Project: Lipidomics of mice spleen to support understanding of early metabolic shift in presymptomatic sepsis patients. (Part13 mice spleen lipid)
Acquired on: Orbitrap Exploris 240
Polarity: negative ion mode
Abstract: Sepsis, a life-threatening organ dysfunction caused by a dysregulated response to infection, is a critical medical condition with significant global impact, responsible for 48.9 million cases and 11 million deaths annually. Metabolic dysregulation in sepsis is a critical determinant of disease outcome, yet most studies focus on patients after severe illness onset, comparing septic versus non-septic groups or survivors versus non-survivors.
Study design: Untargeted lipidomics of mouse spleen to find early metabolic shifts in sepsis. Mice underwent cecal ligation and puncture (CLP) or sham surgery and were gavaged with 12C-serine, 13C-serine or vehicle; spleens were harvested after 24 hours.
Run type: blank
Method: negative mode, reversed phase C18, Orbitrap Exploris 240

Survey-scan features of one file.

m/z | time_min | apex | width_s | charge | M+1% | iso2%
588.820 | 11.81 | 2.2e4 | 9 | - | - | -
504.864 | 11.82 | 2.9e4 | 14 | - | - | -
218.982 | 11.82 | 2.8e4 | 18 | - | - | -
632.817 | 11.83 | 4.3e4 | 13 | - | - | -
774.743 | 11.83 | 2.7e4 | 6 | - | - | -
238.932 | 11.84 | 2.9e4 | 6 | - | - | -
836.778 | 11.84 | 2.5e4 | 30 | - | - | -
243.947 | 11.84 | 2.2e4 | 41 | - | - | -
541.839 | 11.86 | 2.4e4 | 16 | - | - | -
211.949 | 11.87 | 2.3e4 | 18 | - | - | -
436.816 | 11.87 | 2.3e4 | 7 | - | - | -
690.778 | 11.87 | 2.2e4 | 9 | - | - | -
429.877 | 11.88 | 2.6e4 | 8 | - | - | -
411.881 | 11.88 | 2.2e4 | 17 | - | - | -
439.888 | 11.89 | 2.8e4 | 11 | - | - | -
473.852 | 11.89 | 2.3e4 | 7 | - | - | -
582.880 | 11.90 | 2.3e4 | 28 | - | - | -
223.848 | 11.90 | 2.1e4 | 16 | - | - | -
410.812 | 11.91 | 2.9e4 | 28 | - | - | -
460.876 | 11.91 | 2.6e4 | 18 | - | - | -
660.824 | 11.92 | 3.2e4 | 107 | - | - | -
222.028 | 11.92 | 2.5e4 | 12 | - | - | -
233.915 | 11.92 | 2.3e4 | 7 | - | - | -
420.068 | 11.92 | 2.3e4 | 30 | - | - | -
255.770 | 11.92 | 2.2e4 | 23 | - | - | -
213.871 | 11.95 | 2.6e4 | 5 | - | - | -
304.926 | 11.95 | 2.3e4 | 7 | - | - | -
329.085 | 11.95 | 2.2e4 | 20 | - | - | -
690.844 | 11.95 | 2.2e4 | 20 | - | - | -
202.940 | 11.97 | 2.5e4 | 17 | - | - | -
564.830 | 11.97 | 2.4e4 | 18 | - | - | -
211.831 | 11.97 | 2.4e4 | 13 | - | - | -
201.822 | 11.97 | 2.3e4 | 59 | - | - | -
227.796 | 11.98 | 5.3e4 | 4 | - | - | -
203.844 | 11.98 | 4.0e4 | 12 | - | - | -
285.853 | 11.98 | 3.5e4 | 17 | - | - | -
550.798 | 11.98 | 3.3e4 | 7 | - | - | -
307.935 | 11.98 | 3.3e4 | 61 | - | - | -
482.811 | 11.98 | 3.3e4 | 7 | - | - | -
250.981 | 11.98 | 2.7e4 | 3 | - | - | -
326.946 | 11.98 | 2.4e4 | 4 | - | - | -
522.195 | 11.98 | 2.4e4 | 16 | - | - | -
299.905 | 11.98 | 2.3e4 | 24 | - | - | -
267.847 | 11.98 | 2.3e4 | 20 | - | - | -
342.051 | 11.99 | 3.4e4 | 71 | - | - | -
324.882 | 12.00 | 2.7e4 | 13 | - | - | -
323.900 | 12.01 | 2.3e4 | 39 | - | - | -
305.900 | 12.01 | 2.2e4 | 48 | - | - | -
248.849 | 12.01 | 2.2e4 | 8 | - | - | -
359.871 | 12.02 | 2.2e4 | 12 | - | - | -
284.899 | 12.02 | 2.2e4 | 17 | - | - | -
309.895 | 12.03 | 2.2e4 | 27 | - | - | -
621.787 | 12.04 | 2.5e4 | 5 | - | - | -
504.804 | 12.04 | 2.4e4 | 8 | - | - | -
508.817 | 12.04 | 2.3e4 | 5 | - | - | -
587.836 | 12.04 | 2.2e4 | 5 | - | - | -
229.881 | 12.04 | 2.1e4 | 7 | - | - | -
432.857 | 12.06 | 2.6e4 | 17 | - | - | -
308.935 | 12.06 | 2.5e4 | 56 | - | - | -
617.227 | 12.06 | 2.4e4 | 21 | - | - | -
712.774 | 12.06 | 2.3e4 | 5 | - | - | -
247.840 | 12.06 | 2.1e4 | 40 | - | - | -
246.892 | 12.07 | 2.2e4 | 11 | - | - | -
381.859 | 12.07 | 2.2e4 | 6 | - | - | -
306.909 | 12.09 | 2.4e4 | 14 | - | - | -
748.742 | 12.09 | 2.3e4 | 5 | - | - | -
362.940 | 12.10 | 3.2e4 | 6 | - | - | -
439.888 | 12.10 | 2.6e4 | 10 | - | - | -
462.879 | 12.12 | 2.3e4 | 31 | - | - | -
298.156 | 12.13 | 2.4e4 | 25 | - | - | -
234.912 | 12.14 | 2.7e4 | 29 | - | - | -
304.926 | 12.14 | 2.2e4 | 6 | - | - | -
420.068 | 12.14 | 2.1e4 | 11 | - | - | -
526.849 | 12.15 | 2.5e4 | 41 | - | - | -
473.852 | 12.16 | 4.1e4 | 13 | - | - | -
305.215 | 12.16 | 2.7e4 | 19 | - | - | -
304.903 | 12.16 | 2.4e4 | 17 | - | - | -
452.845 | 12.16 | 2.1e4 | 18 | - | - | -
441.892 | 12.17 | 2.8e4 | 53 | - | - | -
514.833 | 12.19 | 3.1e4 | 18 | - | - | -
712.774 | 12.19 | 2.7e4 | 3 | - | - | -
722.795 | 12.20 | 3.5e4 | 51 | - | - | -
518.833 | 12.20 | 3.5e4 | 44 | - | - | -
313.856 | 12.21 | 2.4e4 | 30 | - | - | -
328.881 | 12.21 | 2.2e4 | 16 | - | - | -
243.947 | 12.21 | 2.2e4 | 5 | - | - | -
616.839 | 12.21 | 2.1e4 | 5 | - | - | -
446.846 | 12.22 | 4.9e4 | 13 | - | - | -
712.838 | 12.22 | 2.4e4 | 11 | - | - | -
520.832 | 12.23 | 2.9e4 | 48 | - | - | -
564.830 | 12.24 | 3.1e4 | 20 | - | - | -
311.875 | 12.24 | 2.6e4 | 13 | - | - | -
574.177 | 12.24 | 2.4e4 | 22 | - | - | -
421.841 | 12.25 | 3.2e4 | 40 | - | - | -
280.905 | 12.26 | 3.1e4 | 23 | - | - | -
842.732 | 12.26 | 2.1e4 | 13 | - | - | -
273.918 | 12.27 | 2.2e4 | 5 | - | - | -
644.788 | 12.29 | 3.2e4 | 60 | - | - | -
780.758 | 12.29 | 2.7e4 | 7 | - | - | -
500.141 | 12.29 | 2.6e4 | 12 | - | - | -
